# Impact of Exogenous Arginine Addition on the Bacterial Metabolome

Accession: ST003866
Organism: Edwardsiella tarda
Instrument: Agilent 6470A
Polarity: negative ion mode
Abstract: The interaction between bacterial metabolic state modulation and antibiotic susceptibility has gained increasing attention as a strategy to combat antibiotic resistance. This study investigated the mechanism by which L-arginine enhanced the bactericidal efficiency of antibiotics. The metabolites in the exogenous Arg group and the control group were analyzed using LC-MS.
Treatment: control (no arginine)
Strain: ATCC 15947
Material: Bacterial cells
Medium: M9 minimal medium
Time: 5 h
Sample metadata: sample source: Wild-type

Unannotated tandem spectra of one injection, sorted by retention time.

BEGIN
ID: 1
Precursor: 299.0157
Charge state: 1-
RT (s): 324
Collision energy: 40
m/z	intensidad
92.9945	21
111.0043	60
116.9945	24
118.0292	18
120.9896	19
126.9988	29
128.9950	24
131.0107	42
134.9876	18
147.0057	25
151.0168	94
154.9940	58
166.9943	20
167.0108	23
175.0003	100
176.9959	27
194.9878	33
195.0069	93
197.0024	47
214.9927	26
215.0134	42
235.0200	33
END

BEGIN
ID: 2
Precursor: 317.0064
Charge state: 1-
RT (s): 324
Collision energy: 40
m/z	intensidad
94.9929	14
111.0050	12
112.9843	100
116.9950	12
128.9948	29
144.9891	19
149.0011	28
164.9958	25
167.0108	10
169.0072	36
172.9844	16
189.0142	20
192.9916	40
212.9970	32
214.9924	24
222.7516	29
222.7746	14
233.0041	18
234.9999	13
284.9731	19
298.9965	10
317.0081	27
END

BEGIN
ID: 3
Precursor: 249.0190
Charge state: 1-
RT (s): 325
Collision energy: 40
m/z	intensidad
68.9948	9
81.0135	11
87.0076	8
101.0196	15
112.9843	100
116.9943	18
118.9941	12
120.9901	10
128.9966	12
134.0459	42
136.9844	16
144.9898	11
145.0090	19
164.9969	17
165.0163	11
178.9954	14
180.9911	11
182.9871	8
185.0227	12
208.9857	12
228.9896	19
229.0129	11
END

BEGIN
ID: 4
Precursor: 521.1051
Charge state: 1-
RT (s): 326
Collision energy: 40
m/z	intensidad
57.9001	3
78.9578	16
96.9680	4
198.0662	5
217.8024	12
241.0725	74
242.0790	17
243.0884	6
285.0993	10
343.0194	4
377.1463	3
401.1471	6
419.1560	20
460.0833	3
503.0945	18
521.1050	100
END

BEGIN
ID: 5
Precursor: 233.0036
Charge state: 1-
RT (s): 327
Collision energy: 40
m/z	intensidad
81.0333	13
83.0490	51
97.0646	6
104.9944	5
116.9942	11
121.0280	4
128.9950	4
129.0145	4
144.9895	12
159.0653	8
164.9266	4
164.9969	12
165.0178	6
166.9919	4
169.0085	5
172.9850	11
192.9919	19
204.9889	5
212.9973	30
213.0173	5
219.9333	16
233.0047	100
END

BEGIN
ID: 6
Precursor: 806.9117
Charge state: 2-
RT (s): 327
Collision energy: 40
m/z	intensidad
127.0500	17
128.0341	5
153.0294	12
166.0612	6
184.0719	11
187.1195	4
201.1234	5
352.2001	5
370.2088	4
397.1936	5
451.2193	26
484.2300	10
526.2521	18
676.3250	5
685.3308	7
797.9065	100
798.4072	60
798.9052	10
806.9121	96
1144.5887	5
END

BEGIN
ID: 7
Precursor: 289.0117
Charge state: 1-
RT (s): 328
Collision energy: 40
m/z	intensidad
70.9926	23
87.9239	19
90.9990	24
92.9941	24
103.9188	30
111.0050	32
116.9943	53
121.0077	18
128.9955	81
137.0015	29
144.9897	26
154.9918	30
161.0203	23
164.9964	73
174.9814	21
174.9975	30
185.0027	53
204.9892	20
205.0092	43
225.0172	58
248.9991	19
289.0154	100
END

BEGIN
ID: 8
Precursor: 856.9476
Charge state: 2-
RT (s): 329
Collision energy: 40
m/z	intensidad
143.1177	15
151.0865	17
187.1070	15
194.0916	14
195.0766	20
212.1032	15
236.1395	11
254.1501	11
257.1977	13
414.2464	12
451.2184	15
565.2988	42
590.2941	18
607.3209	100
608.3224	18
625.3311	17
838.4439	54
839.4379	19
847.4408	53
847.9420	41
848.4398	12
856.9490	39
END

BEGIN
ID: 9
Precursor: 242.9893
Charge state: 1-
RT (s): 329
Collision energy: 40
m/z	intensidad
68.9944	7
92.9944	6
116.9272	4
116.9947	5
118.9649	7
128.9955	40
129.1018	9
130.0861	100
130.9910	7
146.9601	35
154.9929	6
174.9552	40
178.9925	6
179.0107	5
194.9871	9
198.9994	9
199.1808	66
202.9947	7
219.8482	6
219.8751	8
222.9817	7
223.0018	6
END

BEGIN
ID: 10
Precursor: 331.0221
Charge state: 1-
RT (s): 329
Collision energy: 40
m/z	intensidad
116.0704	54
116.9943	26
123.0044	27
130.0864	38
138.9991	21
143.0109	41
159.0046	21
163.0168	52
165.0179	22
166.9939	27
182.9864	24
187.0005	54
188.9957	25
207.0064	52
218.0168	79
218.0441	100
227.0143	29
263.1404	51
286.1774	40
287.1787	29
310.9950	21
331.0224	51
END

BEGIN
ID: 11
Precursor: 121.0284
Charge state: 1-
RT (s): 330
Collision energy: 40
m/z	intensidad
54.9979	1
68.9945	4
70.9926	2
92.9946	2
93.0332	2
94.0287	2
108.0203	1
121.0283	100
END

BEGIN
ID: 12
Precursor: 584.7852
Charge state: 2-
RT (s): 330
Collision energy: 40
m/z	intensidad
88.0391	19
95.0236	5
96.0077	7
98.0234	4
113.0345	4
127.0501	5
128.0339	5
129.1019	5
130.0610	4
130.0861	7
159.0764	4
165.1021	4
200.1392	3
222.1242	5
240.1087	3
240.1345	5
253.1664	3
258.1206	7
311.1721	4
495.2941	4
511.2881	5
584.7842	100
END

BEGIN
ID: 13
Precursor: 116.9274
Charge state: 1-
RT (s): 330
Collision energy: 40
m/z	intensidad
99.9246	18
100.9247	2
116.9277	100
END

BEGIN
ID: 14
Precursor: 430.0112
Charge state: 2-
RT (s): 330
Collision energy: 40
m/z	intensidad
78.9578	100
116.0703	5
128.0339	8
130.0859	5
219.2968	9
411.2268	5
781.0684	7
END

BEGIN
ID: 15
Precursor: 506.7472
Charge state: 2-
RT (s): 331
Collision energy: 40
m/z	intensidad
88.0392	38
96.0074	9
119.0485	9
130.0860	46
131.0896	13
153.0289	10
184.0717	15
218.7888	10
218.8157	11
232.1327	11
233.1378	14
240.1704	11
241.1742	12
377.1446	11
390.2031	14
391.2061	58
451.2185	35
497.7411	100
498.2434	26
506.7468	32
526.2521	18
544.2614	11
END

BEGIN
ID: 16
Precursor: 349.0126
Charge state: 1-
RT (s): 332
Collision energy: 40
m/z	intensidad
78.9579	58
94.9934	25
128.9953	66
129.0545	49
135.0053	24
140.9946	76
161.0007	96
170.9871	42
176.9964	41
181.0080	85
184.9851	26
197.0026	44
201.0146	57
204.9908	62
206.9875	29
216.9871	26
221.0209	28
224.9984	79
245.0052	33
265.0123	42
329.0052	25
349.0087	100
END

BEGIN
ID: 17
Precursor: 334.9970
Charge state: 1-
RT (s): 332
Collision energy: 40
m/z	intensidad
92.9943	26
116.9945	87
120.9891	22
128.9952	40
140.9955	34
154.9931	20
166.9913	97
182.9862	59
183.0040	26
184.9857	20
186.1232	20
186.9981	100
188.9965	23
193.0094	24
202.9934	33
207.0043	72
210.9807	77
210.9998	25
230.9878	53
232.9835	58
250.9917	25
334.9977	76
END

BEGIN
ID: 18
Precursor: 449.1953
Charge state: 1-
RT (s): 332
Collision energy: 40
m/z	intensidad
129.0545	100
281.2473	8
414.1665	4
END

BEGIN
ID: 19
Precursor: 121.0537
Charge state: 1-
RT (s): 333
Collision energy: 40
m/z	intensidad
93.0334	52
108.0204	86
121.0559	100
END

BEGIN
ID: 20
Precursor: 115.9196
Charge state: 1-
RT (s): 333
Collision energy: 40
m/z	intensidad
99.9247	56
115.9198	100
END

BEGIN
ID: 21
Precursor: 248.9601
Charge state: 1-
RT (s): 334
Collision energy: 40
m/z	intensidad
99.0042	9
112.9843	100
116.9943	39
118.9938	10
121.0284	13
132.9894	10
140.9951	11
144.9899	12
145.0097	13
154.9922	8
161.0019	10
164.9962	30
180.9907	14
181.0474	13
185.0026	18
185.0221	8
188.9967	16
208.9857	16
209.0046	9
228.9884	18
229.0116	13
231.0087	9
END

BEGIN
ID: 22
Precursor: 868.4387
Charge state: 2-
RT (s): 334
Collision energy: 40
m/z	intensidad
127.0499	12
128.0340	17
166.0610	11
167.0445	6
184.0718	17
209.1289	4
220.3623	4
241.0941	4
254.1257	6
254.1861	3
272.1363	12
298.1768	9
585.3718	6
718.4155	10
719.4179	3
850.4315	3
850.9240	4
859.4337	37
859.9324	33
860.4327	10
868.4396	100
1000.4509	4
END

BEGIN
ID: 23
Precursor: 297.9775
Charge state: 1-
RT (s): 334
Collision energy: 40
m/z	intensidad
87.9241	4
103.9187	6
121.0283	100
136.0153	5
147.0052	4
151.0161	6
175.0009	8
194.9869	5
195.0066	7
197.0024	4
208.9534	13
209.9615	14
215.0128	5
221.7486	6
227.9728	6
235.0201	4
241.0719	6
256.0596	12
271.0837	14
END

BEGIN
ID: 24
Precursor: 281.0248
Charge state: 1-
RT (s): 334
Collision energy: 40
m/z	intensidad
128.9949	8
129.0545	100
133.0262	6
137.0036	5
152.9955	7
156.9891	6
157.0095	8
169.0474	6
176.9962	10
177.0161	10
197.0029	10
211.0023	6
240.9928	5
261.0009	4
END

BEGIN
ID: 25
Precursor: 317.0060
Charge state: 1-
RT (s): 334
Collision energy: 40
m/z	intensidad
92.9946	24
112.9844	100
115.9195	27
116.9945	43
121.0286	32
128.9947	64
129.0548	30
144.9897	37
149.0010	59
164.9961	47
165.0183	28
166.9925	23
169.0070	89
172.9846	30
189.0143	33
192.9911	76
212.9971	75
232.9839	26
233.0054	39
253.0100	20
284.9743	53
317.0069	69
END

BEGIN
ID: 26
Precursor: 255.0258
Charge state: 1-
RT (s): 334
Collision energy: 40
m/z	intensidad
58.0286	6
92.9944	13
104.9947	20
111.0037	7
128.9946	8
131.0104	7
140.9945	5
142.9914	27
151.0170	14
166.9924	12
169.1336	11
170.9867	50
184.0509	5
187.0001	8
190.9934	20
194.9867	14
206.9863	6
211.1449	6
212.0459	100
214.9938	14
217.7567	9
235.0003	10
END

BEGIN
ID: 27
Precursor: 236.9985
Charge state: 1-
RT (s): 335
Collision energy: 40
m/z	intensidad
80.9639	23
92.9946	13
96.9589	15
104.9945	32
120.9896	19
128.9949	12
132.9895	52
133.0264	10
140.9950	11
142.9915	17
150.9999	9
152.9958	100
170.9867	17
173.0025	42
176.9966	16
188.9966	12
197.0036	24
208.9842	12
216.9903	41
217.0107	10
218.0174	57
237.0008	55
END

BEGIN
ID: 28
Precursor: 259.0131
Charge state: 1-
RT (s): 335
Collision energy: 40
m/z	intensidad
118.9651	9
129.0545	12
145.0077	9
146.9600	55
147.0440	4
154.9915	100
174.9980	80
185.0122	5
190.9934	6
192.9884	10
195.0045	14
198.9818	4
213.0074	10
215.0119	4
218.9866	9
238.9952	7
END

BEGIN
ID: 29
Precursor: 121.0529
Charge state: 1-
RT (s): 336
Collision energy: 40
m/z	intensidad
93.0332	59
108.0203	65
121.0493	100
END

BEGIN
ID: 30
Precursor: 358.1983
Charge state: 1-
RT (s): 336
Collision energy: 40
m/z	intensidad
96.0076	9
98.0236	18
109.0155	12
129.1019	11
130.0862	88
131.0892	8
138.0912	21
166.0863	39
199.1805	10
210.0760	9
220.7657	16
225.1603	10
229.1549	10
235.1813	11
243.1710	10
261.1615	12
279.1705	8
296.1133	9
323.1609	100
324.1645	7
340.1874	85
358.2021	52
END

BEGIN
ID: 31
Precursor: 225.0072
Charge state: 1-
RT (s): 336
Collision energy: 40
m/z	intensidad
68.9945	4
74.9895	8
92.9944	12
96.9588	4
128.9952	8
140.9955	6
150.9870	5
156.9893	5
161.0020	5
176.9957	6
184.9851	4
204.9911	10
208.9756	78
209.9762	3
217.8620	8
217.8892	4
225.0070	100
END

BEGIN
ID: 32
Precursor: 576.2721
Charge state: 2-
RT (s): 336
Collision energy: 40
m/z	intensidad
88.0391	18
95.0238	3
96.0076	3
113.0340	2
127.0500	7
128.0337	2
159.0769	3
165.1017	3
181.0606	3
184.0715	4
200.1396	2
223.0842	6
241.0937	11
253.1660	2
311.1734	4
382.7006	2
495.2899	3
530.2214	2
561.2642	4
561.7632	2
567.2660	2
576.2709	100
END

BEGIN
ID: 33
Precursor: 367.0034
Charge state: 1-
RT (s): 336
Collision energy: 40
m/z	intensidad
78.9578	10
91.0540	5
126.9962	11
128.9949	10
152.9957	5
156.9892	4
163.0386	11
166.9927	5
171.1016	100
178.9916	18
194.9862	7
196.0371	9
198.9985	11
214.9932	6
218.8763	6
218.9019	20
219.0040	7
222.9811	7
231.0267	5
242.9871	9
244.9837	5
367.0006	14
END

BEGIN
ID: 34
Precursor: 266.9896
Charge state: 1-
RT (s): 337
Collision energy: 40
m/z	intensidad
68.9942	24
94.9931	20
116.9944	69
119.0102	40
136.9846	25
140.9945	29
142.9930	25
152.9962	18
154.9922	19
163.0007	51
168.9913	18
178.9921	52
182.9868	55
183.0068	35
199.0002	25
202.9932	22
203.0135	26
206.9875	48
226.9943	46
247.0043	35
248.9990	20
266.9899	100
END

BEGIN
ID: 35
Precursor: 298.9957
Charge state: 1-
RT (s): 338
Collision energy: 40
m/z	intensidad
91.0542	19
116.9944	13
126.9987	11
131.0099	15
135.0440	18
147.0049	15
151.0163	24
154.9933	15
163.0388	33
166.9916	18
174.9998	30
182.9865	12
194.9867	23
195.0069	31
197.0028	16
214.9926	24
215.0131	15
220.8023	14
228.9918	17
231.0282	18
235.0200	11
298.9919	100
END

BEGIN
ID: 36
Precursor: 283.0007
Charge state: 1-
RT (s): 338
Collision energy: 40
m/z	intensidad
111.0041	14
115.9195	29
128.9946	19
130.9433	16
132.9892	11
138.9986	13
156.9893	10
159.0053	31
166.9917	18
178.9917	11
179.0112	31
194.9867	29
198.9810	10
199.0159	13
214.9929	13
222.9811	31
240.0653	11
242.9863	27
255.0884	10
262.9930	31
265.0726	39
283.0009	100
END

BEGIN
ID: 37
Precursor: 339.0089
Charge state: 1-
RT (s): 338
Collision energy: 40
m/z	intensidad
130.0862	6
171.1017	100
323.1610	5
END

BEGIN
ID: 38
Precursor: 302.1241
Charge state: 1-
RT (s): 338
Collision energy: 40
m/z	intensidad
92.9939	7
116.9273	45
128.9948	8
130.0858	7
132.9889	6
154.1224	15
154.9914	10
164.1065	10
170.9859	12
174.9990	7
178.9916	9
179.0108	7
182.1177	100
198.9811	7
216.9885	8
226.1087	16
262.9945	6
268.9421	7
270.0981	63
282.9793	7
284.9740	34
302.1242	60
END

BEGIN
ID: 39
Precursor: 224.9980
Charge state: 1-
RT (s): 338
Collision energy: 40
m/z	intensidad
68.9945	5
74.9896	11
92.9944	14
96.9587	7
128.9950	7
140.9957	7
150.9874	6
156.9901	8
176.9965	6
184.9848	5
204.9906	13
208.9756	100
209.9749	5
END

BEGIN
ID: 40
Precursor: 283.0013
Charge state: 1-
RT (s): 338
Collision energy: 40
m/z	intensidad
115.9196	14
128.9951	12
132.9889	8
138.9990	13
156.9896	7
159.0052	27
166.9918	12
170.9859	9
178.9917	13
179.0112	25
194.9860	27
199.0165	10
214.9932	12
216.9884	8
222.9811	28
240.0617	14
241.0728	11
242.9867	22
255.0891	9
262.9931	29
265.0733	37
283.0008	100
END

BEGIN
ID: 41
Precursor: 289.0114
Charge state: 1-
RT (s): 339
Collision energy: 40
m/z	intensidad
92.9943	19
111.0051	20
116.9272	12
116.9949	35
128.9956	33
135.0054	22
137.0009	13
144.9895	17
154.9916	23
164.9960	37
185.0018	38
200.9966	15
204.9899	13
205.0091	25
208.9759	18
221.0426	19
225.0075	100
228.9914	17
240.9896	12
248.9982	16
269.0088	23
289.0149	63
END

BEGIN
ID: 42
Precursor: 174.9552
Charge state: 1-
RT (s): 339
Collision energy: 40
m/z	intensidad
116.9272	5
118.9650	35
146.9601	100
154.9916	43
160.9756	4
174.9552	13
END

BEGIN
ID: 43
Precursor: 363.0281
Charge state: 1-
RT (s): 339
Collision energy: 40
m/z	intensidad
116.9270	12
116.9944	10
128.9956	15
135.0045	13
155.0105	28
166.9930	13
171.0055	10
175.0178	14
178.9939	14
194.9876	14
195.0230	10
198.9993	25
214.9932	13
218.9870	14
219.0074	19
222.2747	22
226.9932	10
239.0143	16
270.9221	69
272.9014	15
344.9411	100
346.9198	92
END

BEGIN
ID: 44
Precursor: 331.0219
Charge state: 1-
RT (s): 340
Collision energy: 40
m/z	intensidad
116.9944	41
123.0042	36
128.9948	36
130.0857	26
138.9993	51
140.9950	34
143.0094	63
159.0052	48
163.0163	70
166.9932	38
178.9921	78
183.0233	45
187.0005	100
202.9933	30
206.9865	60
207.0071	89
226.9923	47
227.0137	58
246.9983	38
247.0226	32
267.0259	41
316.8846	28
END

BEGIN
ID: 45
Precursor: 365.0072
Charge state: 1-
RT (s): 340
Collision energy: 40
m/z	intensidad
68.9942	39
92.9946	37
116.9943	65
128.9951	66
132.9891	38
152.9955	36
166.9912	63
173.0015	51
180.9897	60
194.9865	87
200.9958	100
214.9927	45
216.9887	67
221.0028	85
224.8594	38
232.9841	38
241.0087	80
242.9872	44
261.0173	55
262.9929	61
346.9384	46
348.9163	58
END

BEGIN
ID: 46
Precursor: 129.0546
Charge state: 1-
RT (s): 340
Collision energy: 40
m/z	intensidad
58.9927	11
61.9872	9
68.9945	12
98.9376	9
113.9250	36
129.0544	100
END

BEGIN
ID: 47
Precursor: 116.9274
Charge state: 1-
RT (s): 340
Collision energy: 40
m/z	intensidad
99.9246	18
100.9246	2
116.9277	100
END

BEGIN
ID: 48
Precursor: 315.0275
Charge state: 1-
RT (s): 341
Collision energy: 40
m/z	intensidad
68.9946	44
116.9942	61
143.0106	37
166.9933	39
171.0056	96
178.9924	42
182.9875	56
186.9984	40
190.9921	34
191.0122	97
202.9934	34
206.9865	71
210.9817	35
211.0183	63
218.7774	100
226.9938	33
230.9863	71
234.9814	50
254.9888	48
274.9951	34
283.0833	35
295.0034	60
END

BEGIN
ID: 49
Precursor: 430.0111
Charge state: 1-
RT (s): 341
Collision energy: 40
m/z	intensidad
78.9578	100
98.0235	4
128.0342	7
130.0860	19
220.1511	17
223.1082	4
241.1187	6
394.1957	6
399.2620	6
END

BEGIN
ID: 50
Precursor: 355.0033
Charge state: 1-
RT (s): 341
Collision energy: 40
m/z	intensidad
78.9576	34
92.9948	14
110.9842	29
116.9944	22
125.0959	100
130.0861	16
154.9912	16
167.0104	23
168.1028	47
169.1057	36
180.9899	14
183.0058	13
185.0213	12
186.1129	39
187.0967	94
187.1163	35
204.9892	43
211.0010	16
224.8616	13
232.9835	23
252.9904	16
270.9808	42
END

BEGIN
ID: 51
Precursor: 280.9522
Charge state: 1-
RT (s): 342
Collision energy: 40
m/z	intensidad
79.9562	17
82.9595	2
87.0075	1
98.9545	5
116.9946	2
128.9948	2
130.9915	7
132.9895	1
144.9902	1
152.9954	1
166.9913	1
168.9890	1
173.0016	1
176.9960	2
180.9897	2
194.9879	1
197.0025	3
232.9822	2
240.9891	2
260.9781	2
261.0048	1
280.9527	100
END

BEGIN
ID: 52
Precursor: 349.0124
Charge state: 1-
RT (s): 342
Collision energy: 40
m/z	intensidad
128.9953	47
135.0302	42
140.9946	57
156.9900	39
161.0009	84
176.9962	72
178.9917	49
181.0080	88
184.9851	36
197.0031	34
201.0146	53
204.9911	93
216.9895	36
219.8085	79
224.9971	97
244.9836	31
245.0071	57
247.0004	29
265.0117	37
285.0182	32
329.0084	41
349.0074	100
END

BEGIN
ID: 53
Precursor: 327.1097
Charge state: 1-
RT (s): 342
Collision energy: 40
m/z	intensidad
102.9474	6
128.9944	5
146.9377	8
154.9921	5
159.0055	5
174.9995	6
179.0120	7
190.9926	7
194.9870	7
198.0666	11
198.9992	5
202.9935	5
218.9870	7
220.2454	14
241.0726	83
242.0789	16
246.9808	5
266.9868	5
281.0338	12
284.0928	5
285.0998	6
327.1098	100
END

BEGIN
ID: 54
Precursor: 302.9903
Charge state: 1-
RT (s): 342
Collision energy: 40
m/z	intensidad
92.9946	13
116.9275	11
128.9954	17
132.9897	11
142.9915	15
154.9914	21
159.0442	62
166.9922	10
170.9871	24
178.9919	17
192.9888	9
198.9819	13
199.0008	14
216.9888	19
218.9862	14
235.0611	38
238.9930	10
268.9430	28
282.9765	21
284.9741	100
285.9762	11
302.9897	40
END

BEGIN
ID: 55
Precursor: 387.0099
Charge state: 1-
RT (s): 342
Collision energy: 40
m/z	intensidad
68.9942	22
78.9579	94
94.9935	23
112.9844	20
116.9941	22
128.9949	30
151.0000	20
152.9947	29
166.9917	42
171.0051	35
178.9925	39
194.9870	35
216.9882	100
219.1892	32
224.8491	21
242.9868	25
244.9837	77
254.9866	21
264.9908	50
282.9795	90
284.9973	52
369.0021	35
END

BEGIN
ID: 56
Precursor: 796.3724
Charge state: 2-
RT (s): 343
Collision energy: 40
m/z	intensidad
127.0501	14
128.0341	23
130.0861	42
151.0864	8
238.0829	12
243.1704	8
312.1660	7
373.2122	9
440.2283	10
470.2290	54
471.2311	8
482.2764	8
488.2405	9
610.3315	11
778.3625	12
778.8693	7
787.3657	86
787.8658	44
788.3657	8
796.3708	100
1086.4930	23
1087.4789	8
END

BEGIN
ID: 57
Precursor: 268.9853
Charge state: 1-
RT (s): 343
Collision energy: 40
m/z	intensidad
92.9944	4
104.9940	3
108.9894	3
116.9945	24
132.9892	4
137.0010	5
144.9894	8
154.9916	14
164.9960	21
182.9868	11
185.0023	13
188.9957	3
200.8802	3
200.9951	4
204.9878	2
205.0076	8
209.0030	4
220.9823	7
228.9893	6
248.9745	14
248.9980	4
268.9839	100
END

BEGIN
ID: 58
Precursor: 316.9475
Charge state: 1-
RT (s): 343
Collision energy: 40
m/z	intensidad
83.0490	20
103.9191	12
112.9844	100
116.9946	28
128.9951	24
144.9897	20
149.0008	22
164.9958	29
166.9917	14
169.0073	38
189.0136	13
192.9910	34
212.9963	39
214.9935	18
228.9892	15
232.9811	17
233.0045	22
234.9991	12
253.0130	16
256.9820	15
284.9747	20
296.9998	19
END

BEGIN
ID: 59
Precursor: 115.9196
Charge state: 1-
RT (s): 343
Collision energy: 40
m/z	intensidad
99.9246	50
115.9197	100
END

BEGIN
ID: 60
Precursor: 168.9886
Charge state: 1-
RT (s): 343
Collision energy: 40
m/z	intensidad
68.9944	1
92.9943	3
99.0035	1
104.9943	1
119.0101	1
120.9892	1
123.9120	1
128.9945	14
129.0145	1
148.9850	2
149.0009	5
168.9886	100
END
